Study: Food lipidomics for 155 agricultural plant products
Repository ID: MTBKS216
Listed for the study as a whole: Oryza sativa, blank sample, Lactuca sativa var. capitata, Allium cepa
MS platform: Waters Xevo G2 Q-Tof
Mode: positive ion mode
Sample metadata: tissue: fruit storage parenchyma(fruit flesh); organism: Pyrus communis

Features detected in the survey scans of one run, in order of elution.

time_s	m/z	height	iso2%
3	190.960	8.5e2	-
14	198.095	2.3e3	-
15	205.069	2.0e5	2
15	203.053	1.0e5	-
15	365.105	3.0e4	6
15	127.040	1.3e4	-
15	145.051	1.3e4	-
15	180.088	1.2e4	-
15	183.087	1.0e4	-
15	381.079	1.0e4	-
15	165.077	8.5e3	-
15	221.042	6.5e3	-
15	147.066	5.4e3	-
15	219.027	5.2e3	-
15	129.056	4.5e3	-
15	163.061	3.5e3	-
15	360.149	1.7e3	-
15	181.088	1.2e3	-
15	383.081	8.8e2	-
19	287.126	5.6e3	-
19	419.084	1.3e3	-
19	133.062	9.8e2	-
20	189.095	1.5e3	-
20	247.133	9.3e3	-
20	229.123	1.6e3	-
21	171.150	1.0e3	-
21	248.137	1.8e3	-
21	265.144	1.1e3	-
47	197.000	9.1e2	-
48	147.931	1.0e3	-
50	190.958	1.0e3	-
50	288.291	1.4e3	-
56	452.319	9.4e2	-
58	149.931	9.0e2	-
60	221.118	8.6e2	-
61	190.955	8.5e2	-
70	188.960	1.0e3	-
75	190.957	9.1e2	-
77	265.144	1.1e3	-
78	279.158	1.7e3	-
